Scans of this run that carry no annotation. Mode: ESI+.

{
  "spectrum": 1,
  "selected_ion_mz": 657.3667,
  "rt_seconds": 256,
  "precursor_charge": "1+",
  "data": [[657.3646,100]]
}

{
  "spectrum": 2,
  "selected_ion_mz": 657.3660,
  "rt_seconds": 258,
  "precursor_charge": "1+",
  "data": [[657.3650,100]]
}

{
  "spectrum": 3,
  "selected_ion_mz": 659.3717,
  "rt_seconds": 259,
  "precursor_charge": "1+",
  "data": [[659.3701,100],[658.3676,57]]
}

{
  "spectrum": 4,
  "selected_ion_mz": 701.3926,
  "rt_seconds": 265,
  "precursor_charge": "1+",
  "data": [[701.5418,3],[701.3906,100]]
}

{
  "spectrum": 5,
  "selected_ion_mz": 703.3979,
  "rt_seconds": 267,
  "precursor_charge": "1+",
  "data": [[703.3977,100],[615.1877,1],[584.1242,1],[538.8884,1],[505.9420,1],[501.4751,1],[413.8527,1],[386.1079,1],[362.3998,1],[245.1221,1],[185.0258,1],[56.9506,1]]
}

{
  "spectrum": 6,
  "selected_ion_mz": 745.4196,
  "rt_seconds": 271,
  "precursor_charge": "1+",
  "data": [[745.4166,100]]
}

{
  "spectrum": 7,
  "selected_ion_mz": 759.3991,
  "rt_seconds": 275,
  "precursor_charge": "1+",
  "data": [[759.3970,100],[701.3884,1],[451.2153,1],[407.1871,1],[363.1610,1],[319.1359,1],[275.1108,1]]
}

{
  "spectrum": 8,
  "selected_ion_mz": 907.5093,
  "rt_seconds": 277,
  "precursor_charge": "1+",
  "data": [[907.7279,4],[907.6589,4],[907.5057,100]]
}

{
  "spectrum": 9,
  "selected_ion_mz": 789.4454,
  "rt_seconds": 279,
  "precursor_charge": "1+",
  "data": [[789.4423,100]]
}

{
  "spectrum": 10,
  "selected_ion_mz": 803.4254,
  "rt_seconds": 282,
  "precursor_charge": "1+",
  "data": [[803.4227,100],[745.4174,1],[481.2626,1],[437.2339,1],[407.1885,1],[393.2092,1],[363.1629,1]]
}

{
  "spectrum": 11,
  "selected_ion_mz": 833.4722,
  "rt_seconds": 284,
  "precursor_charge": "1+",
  "data": [[833.6656,3],[833.6036,3],[833.4686,100]]
}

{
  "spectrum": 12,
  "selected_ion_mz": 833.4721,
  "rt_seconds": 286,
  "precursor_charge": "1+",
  "data": [[833.6656,4],[833.6021,4],[833.4692,100]]
}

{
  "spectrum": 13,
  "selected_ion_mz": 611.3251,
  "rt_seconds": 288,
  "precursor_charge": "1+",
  "data": [[611.3232,100]]
}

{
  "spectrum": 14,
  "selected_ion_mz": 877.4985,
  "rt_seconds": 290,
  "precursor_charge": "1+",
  "data": [[877.7063,4],[877.6390,4],[877.4940,100]]
}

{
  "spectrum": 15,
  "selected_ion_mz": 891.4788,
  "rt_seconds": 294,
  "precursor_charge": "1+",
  "data": [[891.4742,100],[833.4563,1],[577.9987,1],[569.3138,1],[554.8686,1],[525.2827,1],[495.2394,2],[481.2634,1],[451.2109,1],[407.1891,1],[393.2036,1],[377.9672,1],[363.1631,2],[349.1858,1],[316.2107,1],[133.9280,1],[131.9830,1],[85.9364,1]]
}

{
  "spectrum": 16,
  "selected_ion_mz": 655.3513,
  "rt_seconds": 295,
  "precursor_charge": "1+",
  "data": [[655.3492,100]]
}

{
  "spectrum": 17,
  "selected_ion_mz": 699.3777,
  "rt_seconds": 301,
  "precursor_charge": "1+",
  "data": [[699.3752,100]]
}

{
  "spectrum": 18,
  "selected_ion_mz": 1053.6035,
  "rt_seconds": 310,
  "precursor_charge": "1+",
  "data": [[1053.5991,100],[206.4855,2]]
}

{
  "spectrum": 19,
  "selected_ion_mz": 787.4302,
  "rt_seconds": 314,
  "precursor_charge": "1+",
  "data": [[787.4274,100],[481.2600,2],[437.2323,1],[393.2068,1],[300.0880,1],[133.0862,1]]
}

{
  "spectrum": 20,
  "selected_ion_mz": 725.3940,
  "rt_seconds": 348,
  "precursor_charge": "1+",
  "data": [[725.3909,100]]
}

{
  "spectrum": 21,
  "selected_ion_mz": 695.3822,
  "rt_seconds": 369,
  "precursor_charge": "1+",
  "data": [[695.3802,100]]
}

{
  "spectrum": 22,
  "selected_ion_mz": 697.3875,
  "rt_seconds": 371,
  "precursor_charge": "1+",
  "data": [[697.3867,100],[558.5613,1],[142.9827,1],[73.8835,1]]
}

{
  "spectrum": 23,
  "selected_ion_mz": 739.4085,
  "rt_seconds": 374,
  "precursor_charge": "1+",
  "data": [[739.5703,3],[739.5191,4],[739.4062,100]]
}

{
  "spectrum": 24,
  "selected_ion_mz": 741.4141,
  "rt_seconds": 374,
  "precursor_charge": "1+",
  "data": [[741.4125,100],[53.0361,1]]
}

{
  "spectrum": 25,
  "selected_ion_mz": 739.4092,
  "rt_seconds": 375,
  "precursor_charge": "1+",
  "data": [[739.4062,100]]
}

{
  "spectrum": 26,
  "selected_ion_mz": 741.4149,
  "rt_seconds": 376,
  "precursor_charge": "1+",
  "data": [[741.4194,100],[495.3703,1],[435.7614,2],[409.4878,1],[393.2087,3],[349.1766,3],[269.1664,2],[185.0201,2],[137.8563,2],[137.0588,2],[130.9837,1],[117.8691,1]]
}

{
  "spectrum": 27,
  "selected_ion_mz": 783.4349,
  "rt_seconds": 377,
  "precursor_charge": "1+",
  "data": [[783.4320,100]]
}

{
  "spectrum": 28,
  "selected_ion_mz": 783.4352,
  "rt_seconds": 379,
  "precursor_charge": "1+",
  "data": [[783.6114,3],[783.4325,100]]
}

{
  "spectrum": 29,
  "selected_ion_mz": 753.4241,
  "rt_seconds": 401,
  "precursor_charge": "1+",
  "data": [[753.4213,100]]
}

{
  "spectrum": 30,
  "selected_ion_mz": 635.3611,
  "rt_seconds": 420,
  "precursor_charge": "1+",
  "data": [[635.3587,100]]
}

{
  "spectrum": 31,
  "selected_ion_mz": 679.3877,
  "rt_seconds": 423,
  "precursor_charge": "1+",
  "data": [[679.3844,100]]
}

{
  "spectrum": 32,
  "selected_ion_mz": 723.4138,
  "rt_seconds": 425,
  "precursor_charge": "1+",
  "data": [[723.4108,100]]
}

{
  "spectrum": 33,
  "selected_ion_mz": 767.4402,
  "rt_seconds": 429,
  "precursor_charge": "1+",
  "data": [[767.4367,100]]
}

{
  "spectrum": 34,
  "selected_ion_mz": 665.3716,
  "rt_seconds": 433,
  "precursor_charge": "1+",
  "data": [[665.3693,100]]
}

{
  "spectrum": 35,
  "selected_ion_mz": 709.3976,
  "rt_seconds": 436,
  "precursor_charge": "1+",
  "data": [[709.3953,100]]
}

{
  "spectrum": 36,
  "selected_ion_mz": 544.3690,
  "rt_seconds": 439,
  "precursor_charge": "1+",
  "data": [[243.1585,4],[225.1492,1],[224.0677,2],[223.0642,2],[213.1477,8],[199.1320,100],[183.1382,2],[161.0446,1],[143.0338,2],[133.0861,1],[89.0595,1]]
}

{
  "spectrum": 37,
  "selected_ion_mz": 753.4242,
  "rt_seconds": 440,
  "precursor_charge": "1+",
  "data": [[753.5905,3],[753.5430,3],[753.4216,100]]
}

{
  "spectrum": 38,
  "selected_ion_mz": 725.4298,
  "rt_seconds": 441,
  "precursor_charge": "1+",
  "data": [[725.4301,100],[661.0128,1],[604.5294,1],[570.3127,4],[569.3124,26],[562.5684,1],[480.3656,1],[455.2460,1],[441.8764,1],[363.2210,1],[302.0579,1],[142.8508,1],[129.8472,1],[121.9051,1],[108.9409,1],[104.1066,1],[72.0287,1],[68.9460,1]]
}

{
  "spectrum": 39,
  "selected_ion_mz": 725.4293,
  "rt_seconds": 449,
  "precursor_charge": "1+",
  "data": [[725.4260,100]]
}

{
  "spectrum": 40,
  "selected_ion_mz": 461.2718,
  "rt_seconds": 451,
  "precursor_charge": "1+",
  "data": [[461.2700,100],[460.2542,13]]
}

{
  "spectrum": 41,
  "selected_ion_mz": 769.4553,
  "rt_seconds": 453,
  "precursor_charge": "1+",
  "data": [[769.4525,100]]
}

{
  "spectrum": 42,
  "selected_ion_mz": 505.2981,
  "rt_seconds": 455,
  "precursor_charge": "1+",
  "data": [[505.2957,100],[89.0592,1],[56.0357,1]]
}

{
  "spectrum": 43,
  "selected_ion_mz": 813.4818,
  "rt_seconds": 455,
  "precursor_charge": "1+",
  "data": [[813.4781,100],[781.4308,1],[716.5804,1],[672.7070,1],[669.6570,1],[662.4822,1],[631.4098,1],[352.3213,1],[321.2410,1],[213.7840,1],[206.0641,1],[199.8647,1],[165.9300,1],[162.8727,1],[138.0342,1]]
}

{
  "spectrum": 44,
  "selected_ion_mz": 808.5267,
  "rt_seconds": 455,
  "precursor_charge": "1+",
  "data": [[652.4502,71],[523.7897,100],[492.0309,69],[424.4930,74],[222.9962,68],[198.0157,69],[162.9639,72],[155.0508,85],[142.1164,63],[108.9009,67],[98.1358,67],[80.8810,69],[77.9613,61],[54.0774,72]]
}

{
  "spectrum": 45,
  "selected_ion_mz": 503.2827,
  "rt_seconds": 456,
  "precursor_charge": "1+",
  "data": [[56.0357,100]]
}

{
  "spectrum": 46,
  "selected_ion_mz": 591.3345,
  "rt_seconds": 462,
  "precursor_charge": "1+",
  "data": [[591.3316,100]]
}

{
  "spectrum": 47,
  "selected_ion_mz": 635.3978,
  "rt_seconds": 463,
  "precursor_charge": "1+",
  "data": [[635.3587,100]]
}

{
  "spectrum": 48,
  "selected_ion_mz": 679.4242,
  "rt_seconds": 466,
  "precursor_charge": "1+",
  "data": [[679.3844,100]]
}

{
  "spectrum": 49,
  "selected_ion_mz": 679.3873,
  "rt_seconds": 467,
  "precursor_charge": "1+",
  "data": [[679.3846,100]]
}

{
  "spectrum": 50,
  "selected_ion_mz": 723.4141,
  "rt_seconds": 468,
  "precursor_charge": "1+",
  "data": [[723.4114,100]]
}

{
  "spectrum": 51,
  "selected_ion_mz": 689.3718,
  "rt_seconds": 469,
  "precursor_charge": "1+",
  "data": [[689.3683,100]]
}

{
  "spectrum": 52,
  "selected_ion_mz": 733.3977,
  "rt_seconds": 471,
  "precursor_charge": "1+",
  "data": [[733.3943,100],[731.4562,1]]
}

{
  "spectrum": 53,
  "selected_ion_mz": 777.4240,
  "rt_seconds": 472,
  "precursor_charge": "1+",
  "data": [[777.4188,100],[664.7945,1],[349.1826,1],[199.1316,1],[184.0720,1],[135.0795,1],[133.0847,1],[89.0587,1]]
}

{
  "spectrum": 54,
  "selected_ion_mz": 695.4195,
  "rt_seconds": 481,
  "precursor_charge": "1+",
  "data": [[695.4174,100],[534.2717,1],[533.2703,3]]
}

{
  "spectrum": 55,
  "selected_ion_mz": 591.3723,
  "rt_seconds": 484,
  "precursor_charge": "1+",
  "data": [[591.3710,100],[519.3104,1],[435.2187,1],[184.0740,1],[133.0855,1],[89.0592,2]]
}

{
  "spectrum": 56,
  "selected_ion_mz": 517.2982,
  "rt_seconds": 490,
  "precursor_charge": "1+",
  "data": [[517.2966,100]]
}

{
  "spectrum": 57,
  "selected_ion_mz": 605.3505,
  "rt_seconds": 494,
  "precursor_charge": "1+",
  "data": [[605.3481,100]]
}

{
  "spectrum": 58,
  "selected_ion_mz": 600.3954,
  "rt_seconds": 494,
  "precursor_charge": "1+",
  "data": [[557.3465,100],[408.6510,65],[274.1955,61],[164.9340,61],[159.9476,59],[134.9657,62],[116.1104,60],[112.9856,55],[108.8701,64],[91.9408,57]]
}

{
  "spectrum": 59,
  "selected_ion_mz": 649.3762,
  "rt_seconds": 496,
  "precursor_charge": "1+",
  "data": [[649.3737,100],[184.0729,1]]
}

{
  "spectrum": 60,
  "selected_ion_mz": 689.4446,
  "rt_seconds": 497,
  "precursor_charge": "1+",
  "data": [[689.5904,3],[689.4423,100]]
}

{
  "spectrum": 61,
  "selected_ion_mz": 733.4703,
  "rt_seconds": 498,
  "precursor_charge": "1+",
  "data": [[733.6311,3],[733.5823,3],[733.4687,100]]
}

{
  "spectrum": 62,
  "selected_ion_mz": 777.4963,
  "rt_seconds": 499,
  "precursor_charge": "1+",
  "data": [[777.6711,3],[777.6153,3],[777.4943,100]]
}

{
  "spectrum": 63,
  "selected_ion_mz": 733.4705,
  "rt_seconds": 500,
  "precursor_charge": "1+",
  "data": [[733.4677,100],[171.1373,5],[133.0856,1],[89.0595,1]]
}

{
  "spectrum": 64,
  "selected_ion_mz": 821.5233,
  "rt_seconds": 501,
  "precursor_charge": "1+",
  "data": [[821.5196,100],[507.2710,1],[184.0724,1]]
}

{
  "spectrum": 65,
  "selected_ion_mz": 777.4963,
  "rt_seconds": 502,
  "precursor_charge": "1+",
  "data": [[777.6708,3],[777.6141,3],[777.4938,100]]
}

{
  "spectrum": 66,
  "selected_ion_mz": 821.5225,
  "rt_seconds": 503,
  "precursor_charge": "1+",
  "data": [[821.5200,100],[507.2766,1]]
}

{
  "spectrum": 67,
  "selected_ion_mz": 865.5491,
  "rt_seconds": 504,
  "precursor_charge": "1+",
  "data": [[865.7535,3],[865.6906,3],[865.5455,100]]
}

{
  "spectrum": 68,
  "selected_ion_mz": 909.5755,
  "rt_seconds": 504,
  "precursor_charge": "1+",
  "data": [[909.5713,100],[870.3606,1],[844.1879,1],[816.3410,1],[547.3096,1],[368.8259,1],[348.9122,1],[308.6947,1],[276.3069,1],[228.1186,1],[206.0472,1],[197.9997,1],[87.1012,1]]
}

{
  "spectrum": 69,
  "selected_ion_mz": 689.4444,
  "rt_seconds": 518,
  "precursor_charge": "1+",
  "data": [[689.4415,100],[563.2986,1],[516.2725,1],[503.2799,2],[375.1988,1],[104.1064,1]]
}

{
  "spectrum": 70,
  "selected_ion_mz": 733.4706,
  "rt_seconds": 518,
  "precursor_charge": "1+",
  "data": [[733.4674,100],[687.8192,1],[687.7064,1],[687.4207,1],[617.9375,1],[607.3195,1],[560.2958,1],[547.3060,3],[544.3024,1],[408.7321,1],[339.8683,1],[338.8730,1],[261.1534,1],[229.2277,1],[184.0729,1],[102.0687,1]]
}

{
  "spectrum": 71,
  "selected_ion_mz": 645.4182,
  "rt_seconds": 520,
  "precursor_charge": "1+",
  "data": [[645.4163,100],[545.3262,1]]
}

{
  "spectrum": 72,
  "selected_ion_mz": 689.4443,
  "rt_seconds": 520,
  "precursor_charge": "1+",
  "data": [[689.4423,100],[104.1064,1]]
}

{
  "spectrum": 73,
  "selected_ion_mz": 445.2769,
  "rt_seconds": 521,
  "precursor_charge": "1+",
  "data": [[445.2756,100]]
}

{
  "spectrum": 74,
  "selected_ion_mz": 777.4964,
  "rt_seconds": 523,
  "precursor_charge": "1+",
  "data": [[777.4936,100],[775.4774,3],[184.0727,1],[132.1007,1],[104.1063,1]]
}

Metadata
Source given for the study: environmental samples
Instrument: LTQ Orbitrap Elite
Preparation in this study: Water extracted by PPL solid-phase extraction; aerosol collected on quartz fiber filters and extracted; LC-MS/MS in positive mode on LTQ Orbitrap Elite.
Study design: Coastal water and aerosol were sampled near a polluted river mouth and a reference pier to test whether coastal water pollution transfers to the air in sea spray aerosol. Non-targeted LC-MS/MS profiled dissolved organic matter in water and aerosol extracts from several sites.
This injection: method: LC-MS/MS positive mode, LTQ Orbitrap Elite; site: Imperial Beach; setting: surf zone; extract: PPL solid-phase extraction; latitude and longitude as deposited: 32.58 N, 117.13 W; material: seawater or river water
Data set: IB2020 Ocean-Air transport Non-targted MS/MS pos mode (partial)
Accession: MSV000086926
